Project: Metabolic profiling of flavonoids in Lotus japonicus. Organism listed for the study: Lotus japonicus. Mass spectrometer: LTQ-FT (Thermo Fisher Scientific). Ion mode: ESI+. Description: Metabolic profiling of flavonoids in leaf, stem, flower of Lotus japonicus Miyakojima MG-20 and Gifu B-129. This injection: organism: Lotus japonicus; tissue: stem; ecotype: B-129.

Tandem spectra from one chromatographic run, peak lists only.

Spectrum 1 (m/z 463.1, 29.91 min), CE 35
m/z	int
301.0	1000
302.0	172

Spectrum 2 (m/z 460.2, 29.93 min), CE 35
m/z	int
165.0	870
233.0	29
262.9	1000
263.8	20
280.7	948
285.2	22
424.6	24
424.9	28
441.9	20
442.1	33
442.6	31
443.0	24

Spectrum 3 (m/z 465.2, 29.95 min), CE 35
m/z	int
301.0	411
302.0	1000
303.0	692
304.0	89

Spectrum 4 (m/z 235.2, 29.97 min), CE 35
m/z	int
86.0	1000
87.0	51

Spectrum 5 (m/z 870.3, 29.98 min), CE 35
m/z	int
258.0	208
276.0	233
437.9	1000
562.9	122
563.2	123
650.3	131
706.8	140
708.0	147
829.4	135
834.5	178
851.0	220
852.3	115
852.8	222
853.4	221

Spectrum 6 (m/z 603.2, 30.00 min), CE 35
m/z	int
217.0	124
292.1	233
405.8	421
406.7	51
423.9	413
424.9	55
485.9	146
486.1	130
487.9	82
514.1	66
585.1	65
586.0	1000
586.8	132
587.1	161

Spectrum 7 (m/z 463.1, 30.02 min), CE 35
m/z	int
301.0	1000
302.0	179

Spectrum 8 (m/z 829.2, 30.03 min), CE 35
m/z	int
287.0	1000
432.9	907
583.2	24
594.5	23
594.8	23
595.1	25

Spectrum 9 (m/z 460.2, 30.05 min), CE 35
m/z	int
165.0	719
262.9	1000
279.5	39
280.7	870
281.9	36
285.0	126
327.0	112
424.9	43
441.1	111
441.9	34
442.1	40
442.4	37
442.9	47
450.7	36

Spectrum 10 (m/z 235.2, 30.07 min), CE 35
m/z	int
86.0	1000
87.0	72

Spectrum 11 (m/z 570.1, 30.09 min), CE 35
m/z	int
284.0	50
359.0	60
416.1	397
417.1	67
467.1	50
495.1	221
496.1	48
513.0	438
514.1	103
541.3	163
541.7	53
552.1	1000
553.1	232
554.0	59

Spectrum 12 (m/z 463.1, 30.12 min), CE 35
m/z	int
301.0	1000
302.0	161

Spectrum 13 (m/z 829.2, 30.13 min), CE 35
m/z	int
287.0	1000
433.0	999
594.9	40
810.8	24

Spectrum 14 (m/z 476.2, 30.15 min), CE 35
m/z	int
160.9	227
193.0	1000
194.0	24
209.0	53
227.0	27
428.8	21
429.1	26

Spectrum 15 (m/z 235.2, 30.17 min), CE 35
m/z	int
85.9	1000
87.0	45

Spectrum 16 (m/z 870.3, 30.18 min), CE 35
m/z	int
258.0	22
276.0	32
287.0	68
433.0	57
438.1	1000
439.1	172
594.9	21
850.7	20
851.0	51
851.8	21
852.9	27

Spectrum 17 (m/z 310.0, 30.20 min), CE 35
m/z	int
176.9	99
201.9	112
203.9	194
209.0	99
244.0	261
245.0	167
246.0	622
246.9	157
266.9	81
267.9	567
268.9	69
281.0	149
281.9	1000
282.9	107

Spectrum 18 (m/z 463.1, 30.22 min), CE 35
m/z	int
301.0	1000
302.0	151

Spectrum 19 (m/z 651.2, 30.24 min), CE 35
m/z	int
191.1	305
209.0	719
227.0	1000
406.9	218
424.7	343
457.0	229
474.8	789
475.0	789
553.3	282
632.0	268
632.2	229
632.5	452
633.0	417
633.9	234

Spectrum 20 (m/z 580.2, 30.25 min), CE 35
m/z	int
235.9	642
253.9	195
291.0	121
367.1	65
416.0	1000
416.9	224
426.8	100
427.0	85
542.9	70
549.1	95
549.3	73
549.7	112
561.8	188
562.9	65

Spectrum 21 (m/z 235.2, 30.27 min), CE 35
m/z	int
85.9	1000
86.9	44

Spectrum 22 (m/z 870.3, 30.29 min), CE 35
m/z	int
258.0	24
276.0	34
287.1	97
432.9	75
438.1	1000
439.1	156
594.8	23
739.1	23
850.8	28
851.1	27
852.0	30
852.2	33
852.4	28
852.8	33

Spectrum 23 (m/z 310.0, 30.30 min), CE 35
m/z	int
176.9	201
202.0	123
203.9	220
208.8	78
244.0	288
245.0	199
246.0	552
247.0	185
266.9	105
267.9	601
280.9	148
281.9	1000
282.9	119
289.4	142

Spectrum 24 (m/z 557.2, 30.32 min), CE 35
m/z	int
244.0	142
261.7	182
377.8	548
378.6	65
378.9	82
381.0	36
462.0	57
462.5	60
471.6	102
504.0	65
538.1	35
539.0	38
540.1	1000
541.0	141

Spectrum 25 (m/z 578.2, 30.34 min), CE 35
m/z	int
345.0	291
367.1	190
375.1	166
392.9	131
411.0	387
462.1	1000
463.1	334
542.3	116
549.2	312
549.7	198
550.2	139
559.0	112
569.3	182
569.7	211

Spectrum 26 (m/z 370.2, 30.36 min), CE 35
m/z	int
176.9	181
325.0	21
326.1	22
335.1	1000
336.0	85
350.7	26
350.9	41
351.7	31
352.7	890
353.7	47
353.9	35
359.9	21

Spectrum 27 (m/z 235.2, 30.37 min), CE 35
m/z	int
85.9	1000
87.0	55

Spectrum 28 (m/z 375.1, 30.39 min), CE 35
m/z	int
199.0	90
307.9	1000

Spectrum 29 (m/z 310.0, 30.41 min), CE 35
m/z	int
176.9	188
201.9	142
203.9	211
209.0	97
244.0	258
244.9	163
245.9	553
246.9	157
266.9	92
267.8	526
280.9	152
281.9	1000
282.9	99
289.4	131

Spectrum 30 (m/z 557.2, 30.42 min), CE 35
m/z	int
243.9	160
261.8	185
377.7	589
378.5	64
378.7	74
462.1	100
462.5	70
471.7	92
504.1	142
512.9	101
538.9	82
540.0	1000
540.9	160
541.2	102

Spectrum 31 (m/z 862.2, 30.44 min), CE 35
m/z	int
250.0	28
268.0	68
286.9	35
430.1	1000
431.0	134
433.0	23
575.9	27
716.0	38
842.1	40
842.3	70
842.9	61
843.2	63
843.9	29
844.1	21

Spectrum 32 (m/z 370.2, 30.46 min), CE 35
m/z	int
159.1	22
176.9	137
207.0	49
335.1	1000
352.7	689

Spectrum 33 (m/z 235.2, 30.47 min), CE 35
m/z	int
86.0	1000
87.0	68

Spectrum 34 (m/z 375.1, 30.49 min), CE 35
m/z	int
199.0	140
307.9	1000

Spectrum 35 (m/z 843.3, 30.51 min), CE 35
m/z	int
287.0	707
288.0	20
433.0	686
433.8	31
534.8	65
535.1	69
594.5	25
594.9	63
680.9	1000
681.9	59
696.8	31
823.0	22
823.2	31
824.8	83

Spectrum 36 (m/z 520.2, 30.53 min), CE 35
m/z	int
163.0	38
237.0	550
238.0	23
281.0	25
466.8	27
484.9	1000
485.9	62
500.9	21
502.7	24
502.9	25
503.2	36

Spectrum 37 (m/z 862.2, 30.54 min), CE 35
m/z	int
250.0	21
268.0	107
287.0	39
430.1	1000
431.0	129
432.9	21
433.1	21
576.1	40
715.8	20
716.1	29
842.3	20
843.0	22
843.3	21

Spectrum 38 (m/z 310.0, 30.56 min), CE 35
m/z	int
176.9	92
201.7	76
201.9	103
203.9	268
208.9	127
244.0	270
245.0	163
245.9	645
247.0	176
267.8	657
279.1	101
281.0	142
281.9	1000
282.9	138

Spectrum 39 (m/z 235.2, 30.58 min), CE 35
m/z	int
85.9	1000
87.0	54
194.9	21
214.0	26

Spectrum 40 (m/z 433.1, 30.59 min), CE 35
m/z	int
287.0	206
288.0	25
301.1	1000
302.0	167
390.9	24

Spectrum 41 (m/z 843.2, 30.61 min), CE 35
m/z	int
287.0	412
288.1	24
433.0	448
433.9	22
517.0	25
534.8	51
535.0	54
680.9	1000
681.9	60
696.8	27
697.1	23

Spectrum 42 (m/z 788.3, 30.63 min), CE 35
m/z	int
247.0	1000
247.9	55
264.9	190
282.1	37
282.4	102
282.7	138
444.5	259
593.9	30
624.2	50
627.0	50
767.9	40
768.1	49
768.6	30
769.0	55

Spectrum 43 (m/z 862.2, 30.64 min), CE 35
m/z	int
250.0	38
268.0	97
287.0	73
430.0	1000
431.0	135
432.9	46
595.0	22
842.8	25

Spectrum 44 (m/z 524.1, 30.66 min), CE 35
m/z	int
220.0	69
370.0	1000
371.0	132
439.1	26
481.1	392

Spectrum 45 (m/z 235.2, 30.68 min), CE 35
m/z	int
85.9	1000
86.9	50
214.0	20

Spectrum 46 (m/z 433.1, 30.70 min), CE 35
m/z	int
287.0	104
301.0	1000
302.0	172

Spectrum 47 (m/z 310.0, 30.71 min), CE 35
m/z	int
177.0	104
201.9	153
203.9	236
209.0	87
210.0	69
243.9	391
245.0	207
245.9	699
247.0	220
266.8	90
267.8	729
280.9	133
281.9	1000
282.9	118

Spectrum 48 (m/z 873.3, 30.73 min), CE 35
m/z	int
287.0	1000
287.9	32
432.9	960
433.7	31
695.9	30
709.0	29
709.8	31
852.9	41
853.2	44
853.4	39
853.9	34
854.2	38
854.9	30
855.3	29

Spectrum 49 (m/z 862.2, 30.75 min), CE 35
m/z	int
250.0	32
268.0	123
287.0	57
430.0	1000
431.0	135
432.8	49

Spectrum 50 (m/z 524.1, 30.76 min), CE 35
m/z	int
220.0	91
352.0	21
370.1	1000
371.0	162
391.9	26
439.1	23
481.1	203
482.0	21

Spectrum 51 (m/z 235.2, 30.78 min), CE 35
m/z	int
85.9	1000
87.0	46

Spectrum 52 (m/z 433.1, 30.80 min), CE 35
m/z	int
287.0	70
301.0	1000
302.0	188

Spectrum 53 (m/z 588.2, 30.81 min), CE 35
m/z	int
184.0	78
243.9	486
330.9	184
331.1	190
405.7	295
407.3	134
407.9	707
408.7	80
409.0	91
423.8	363
425.9	71
495.0	127
570.0	1000
570.9	253

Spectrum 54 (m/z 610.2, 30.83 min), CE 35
m/z	int
194.9	121
365.1	97
388.9	121
389.1	105
397.2	1000
398.1	281
446.1	565
447.0	120
448.1	840
449.2	264
535.2	102
553.1	905
554.1	263
577.2	249

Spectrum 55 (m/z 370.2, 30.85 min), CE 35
m/z	int
158.9	24
176.9	286
219.9	56
220.1	49
327.1	24
335.0	975
336.1	66
350.4	32
352.7	1000
353.7	47

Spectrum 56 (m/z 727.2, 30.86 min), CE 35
m/z	int
287.0	456
317.0	111
317.9	23
375.0	102
433.0	1000
449.0	97
479.0	74
581.0	54
594.8	240

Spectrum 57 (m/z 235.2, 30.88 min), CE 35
m/z	int
86.0	1000
87.0	63

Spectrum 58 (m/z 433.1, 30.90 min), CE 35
m/z	int
287.0	166
288.0	23
301.1	1000
302.1	180

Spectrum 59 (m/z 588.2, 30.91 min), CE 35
m/z	int
184.0	182
243.9	1000
261.7	126
331.0	563
332.9	140
405.5	344
405.8	581
408.0	574
423.8	932
425.9	323
495.0	388
569.8	452
570.0	506
571.0	182

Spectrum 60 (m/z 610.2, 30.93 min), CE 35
m/z	int
195.0	183
368.1	123
389.0	100
397.1	868
398.2	311
436.0	124
446.1	569
447.0	102
448.1	1000
449.0	224
535.1	131
553.1	782
554.1	181
577.1	233

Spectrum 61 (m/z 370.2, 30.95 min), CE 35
m/z	int
159.0	29
176.9	243
335.0	1000
336.0	37
352.6	956
353.7	25

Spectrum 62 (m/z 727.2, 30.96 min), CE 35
m/z	int
287.0	323
317.0	1000
318.0	148
359.0	51
375.2	83
432.9	729
449.0	60
478.9	538
479.9	111
546.9	36
547.1	42
564.7	112
564.9	117
594.8	239

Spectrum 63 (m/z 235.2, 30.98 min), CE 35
m/z	int
85.9	1000
86.9	56

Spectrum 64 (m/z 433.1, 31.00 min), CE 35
m/z	int
287.0	185
288.0	32
301.0	1000
302.0	151

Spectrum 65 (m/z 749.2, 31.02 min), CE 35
m/z	int
317.1	260
318.0	29
543.0	39
587.1	78
589.1	42
603.0	1000
604.0	265
605.0	40
663.1	26
705.1	24

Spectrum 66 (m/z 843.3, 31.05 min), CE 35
m/z	int
287.0	1000
433.0	906
604.9	33
662.9	25
680.4	24
680.9	72
710.7	28
712.1	40
795.7	25
823.9	24
824.0	24
826.0	32
832.7	38
833.3	47

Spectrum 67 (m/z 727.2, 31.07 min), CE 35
m/z	int
287.0	434
317.0	96
432.9	1000
478.9	45
565.0	28
594.9	399

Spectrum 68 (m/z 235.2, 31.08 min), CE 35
m/z	int
85.9	1000
87.0	50

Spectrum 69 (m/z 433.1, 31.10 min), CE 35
m/z	int
287.0	1000
288.0	124
301.0	858
302.0	149

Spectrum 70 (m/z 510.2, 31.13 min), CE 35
m/z	int
167.0	162
181.0	82
193.0	89
205.0	201
209.0	1000
223.0	78
235.0	455
312.0	148
330.0	396
353.1	110
357.0	398
358.9	94
371.0	398
388.8	993

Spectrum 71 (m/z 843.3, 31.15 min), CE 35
m/z	int
287.0	1000
432.9	890
594.8	25

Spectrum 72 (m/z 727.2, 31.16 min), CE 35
m/z	int
287.0	409
317.0	63
432.9	1000
448.9	28
449.1	23
478.9	30
581.0	20
594.8	411

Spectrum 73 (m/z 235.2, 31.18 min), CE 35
m/z	int
85.9	1000
86.9	47
214.0	44

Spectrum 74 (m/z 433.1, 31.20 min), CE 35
m/z	int
235.0	27
259.0	23
277.0	85
287.0	615
288.0	69
301.0	1000
302.0	168
363.0	22
380.8	23
381.0	24

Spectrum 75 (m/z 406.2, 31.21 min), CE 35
m/z	int
209.1	26
227.0	370
387.1	36
388.7	1000

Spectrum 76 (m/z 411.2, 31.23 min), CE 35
m/z	int
184.9	767
297.0	655
315.0	570
323.8	687
341.7	514
343.5	693
364.9	514
367.3	556
369.3	630
375.0	570
380.2	510
390.5	509
392.9	1000
394.1	490

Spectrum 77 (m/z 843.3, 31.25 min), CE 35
m/z	int
287.0	909
412.1	55
433.0	1000
710.9	39
711.2	44
712.3	39
784.6	35
795.6	36
799.2	34
820.4	43
823.7	44
824.1	55
824.6	35
832.8	71

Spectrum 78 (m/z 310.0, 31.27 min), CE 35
m/z	int
176.9	100
201.9	150
203.9	212
209.0	94
210.0	89
244.0	316
244.9	227
245.9	696
247.0	167
266.8	74
267.8	748
280.9	118
281.9	1000
282.9	129

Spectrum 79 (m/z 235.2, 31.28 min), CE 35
m/z	int
86.0	1000
86.9	51

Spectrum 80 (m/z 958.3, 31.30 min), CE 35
m/z	int
309.9	34
328.0	217
345.8	60
346.1	96
364.0	292
432.9	34
508.0	49
526.0	1000
594.9	42
827.9	32
837.8	33
912.8	35
940.1	39
940.3	45

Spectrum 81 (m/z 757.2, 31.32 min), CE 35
m/z	int
285.0	22
287.0	73
317.0	555
432.7	25
433.0	55
462.9	1000
479.0	20
594.8	55
595.1	53
596.1	23
624.8	315
737.0	22

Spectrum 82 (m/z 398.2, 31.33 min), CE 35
m/z	int
288.9	23
306.8	57
362.9	1000
364.0	38
380.7	36

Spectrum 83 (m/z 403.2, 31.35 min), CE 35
m/z	int
223.0	97
259.0	151
287.0	42
300.9	39
301.1	50
329.0	106
341.1	1000
342.0	207
343.1	287
367.0	52
384.1	63
384.4	57
385.0	171
385.9	48

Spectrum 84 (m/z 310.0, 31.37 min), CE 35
m/z	int
176.8	73
201.9	134
203.9	187
207.9	74
209.0	86
244.0	237
245.0	190
246.0	510
247.0	157
266.9	74
267.9	550
281.0	116
281.8	1000
282.9	93

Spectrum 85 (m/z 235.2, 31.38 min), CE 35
m/z	int
86.0	1000
86.9	60

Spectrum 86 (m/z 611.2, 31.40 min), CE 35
m/z	int
195.0	160
236.2	64
303.1	235
365.1	87
368.1	90
397.2	837
398.1	193
436.1	138
448.2	885
448.9	1000
450.0	122
465.0	66
577.2	191
578.2	105

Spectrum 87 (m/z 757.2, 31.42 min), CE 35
m/z	int
287.0	123
317.0	639
432.9	98
433.2	98
462.9	1000
553.2	52
553.5	40
554.6	22
595.0	77
624.7	308
625.0	298
736.9	23
738.6	26
738.9	35

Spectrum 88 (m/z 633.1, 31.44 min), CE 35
m/z	int
487.0	1000
488.0	227
489.0	32

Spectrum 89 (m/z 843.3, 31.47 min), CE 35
m/z	int
287.0	1000
432.9	881
594.9	49
708.7	23
711.1	21
711.8	30
825.2	33
832.9	45

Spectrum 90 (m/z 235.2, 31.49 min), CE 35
m/z	int
85.9	1000
87.0	59

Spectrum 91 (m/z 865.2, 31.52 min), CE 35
m/z	int
433.1	231
434.0	51
719.1	1000
720.1	375
721.1	100
